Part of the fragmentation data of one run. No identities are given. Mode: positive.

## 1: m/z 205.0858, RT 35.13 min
57.071	142
116.053	170
116.859	33
149.024	999

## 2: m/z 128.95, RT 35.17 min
55.055	228
59.936	45
62.983	241
83.086	55
128.954	999

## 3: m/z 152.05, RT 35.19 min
55.912	17
58.066	214
59.074	361
72.034	17
93.888	18
152.047	999

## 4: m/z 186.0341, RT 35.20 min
65.037	32
83.087	126
88.022	920
139.016	39
163.019	999
181.029	842
184.189	47

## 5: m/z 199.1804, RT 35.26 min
69.071	135
74.097	999
100.076	235
111.117	152
157.976	36
175.985	62
199.181	313

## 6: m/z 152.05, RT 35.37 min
57.083	14
58.066	230
59.074	362
152.048	999

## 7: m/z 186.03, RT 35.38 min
83.087	82
88.022	929
105.049	50
152.180	46
163.019	999
181.029	948

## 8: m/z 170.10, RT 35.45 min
72.045	355
72.049	47
73.019	40
89.072	886
170.097	999

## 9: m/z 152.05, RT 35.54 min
58.066	213
59.074	331
152.048	999

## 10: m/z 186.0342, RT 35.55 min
55.007	35
58.004	39
83.086	96
88.022	809
121.844	38
163.018	999
181.029	692
186.037	50

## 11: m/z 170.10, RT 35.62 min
63.909	31
72.045	419
83.086	57
89.072	645
170.097	999

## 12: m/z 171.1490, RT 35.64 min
53.907	21
72.045	564
83.086	115
89.072	959
171.150	999

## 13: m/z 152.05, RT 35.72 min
51.895	19
54.942	23
58.066	264
59.074	305
63.932	20
72.892	21
93.886	23
152.048	999

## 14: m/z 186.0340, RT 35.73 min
83.086	80
88.022	812
131.980	40
139.019	71
162.000	45
163.018	999
181.029	831

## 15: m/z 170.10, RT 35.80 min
72.045	414
83.086	75
89.072	896
170.097	999

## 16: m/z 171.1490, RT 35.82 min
55.055	36
72.045	573
83.086	40
89.072	999
171.149	876

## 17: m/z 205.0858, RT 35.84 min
55.015	33
57.071	157
116.053	140
149.024	999

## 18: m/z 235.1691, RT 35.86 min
53.912	63
57.071	76
122.880	77
128.953	111
161.828	68
179.107	79
205.002	81
235.170	999

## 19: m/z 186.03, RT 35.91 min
71.003	45
83.086	54
88.022	902
120.016	44
130.939	50
163.019	999
181.029	647

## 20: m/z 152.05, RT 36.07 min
54.081	19
58.066	269
59.074	370
86.020	23
106.909	28
136.849	29
152.048	999

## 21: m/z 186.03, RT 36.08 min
55.982	44
83.086	80
88.022	889
122.004	59
142.026	49
163.019	999
171.899	49
181.029	730

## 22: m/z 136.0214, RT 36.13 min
53.900	42
61.993	43
98.930	60
130.096	54
136.022	999

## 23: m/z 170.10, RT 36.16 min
72.045	342
89.072	700
105.253	35
170.097	999

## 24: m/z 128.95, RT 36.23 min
55.055	104
62.983	270
82.066	64
84.045	70
128.954	999

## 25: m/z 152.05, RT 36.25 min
55.961	20
56.947	19
58.066	236
59.074	319
142.943	21
152.048	999

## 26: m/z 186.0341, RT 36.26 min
83.086	61
88.022	999
163.018	943
181.029	739

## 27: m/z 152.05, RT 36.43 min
58.066	272
59.074	339
122.271	32
152.048	999

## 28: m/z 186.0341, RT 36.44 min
50.968	50
74.014	49
76.884	47
83.087	75
88.022	999
95.054	49
121.008	49
130.940	56
163.019	766
181.029	658

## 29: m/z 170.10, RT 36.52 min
72.045	442
89.072	689
90.858	37
163.073	41
170.097	999

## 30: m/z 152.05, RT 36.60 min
58.066	260
59.074	278
66.052	26
118.015	26
139.039	25
152.048	999

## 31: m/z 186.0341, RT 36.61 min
80.095	50
83.086	120
88.022	999
130.940	56
163.018	835
181.029	610

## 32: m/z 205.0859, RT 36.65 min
57.013	33
57.071	165
116.054	189
149.024	999

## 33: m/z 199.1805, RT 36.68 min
69.071	183
73.006	31
74.097	999
100.076	285
111.117	167
149.862	29
163.991	30
199.181	256

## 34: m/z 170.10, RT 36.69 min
50.490	28
50.887	33
51.371	30
52.133	29
55.296	31
65.450	41
68.313	39
72.045	356
89.072	717
101.405	39
105.558	42
113.407	41
170.097	999

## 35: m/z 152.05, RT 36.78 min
58.066	220
59.074	295
61.069	24
97.108	25
99.022	33
152.048	999

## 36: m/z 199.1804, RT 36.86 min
69.071	132
74.097	999
100.076	292
104.965	35
111.117	131
175.986	46
199.181	375

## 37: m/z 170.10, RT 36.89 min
72.045	298
83.086	68
89.072	664
94.063	37
170.097	999

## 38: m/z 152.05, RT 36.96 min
51.937	25
58.066	276
59.074	325
79.989	31
152.048	999

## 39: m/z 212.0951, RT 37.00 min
69.921	73
71.050	56
88.077	134
136.034	73
212.095	999

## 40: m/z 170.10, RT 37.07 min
72.045	209
89.072	712
93.059	47
120.975	48
170.097	999

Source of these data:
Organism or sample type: Geodermatophilaceae_bacterium
Instrument: Q Exactive
Preparation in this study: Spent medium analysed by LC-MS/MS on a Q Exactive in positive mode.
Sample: material: spent medium; treatment: bacterial isolate incubation in plant exudates; strain: URHA0031; method: Q Exactive, positive mode, LC-MS/MS
Study: Avena isolates exudates uptake
Keywords: Avena, isolates, exudates, uptake
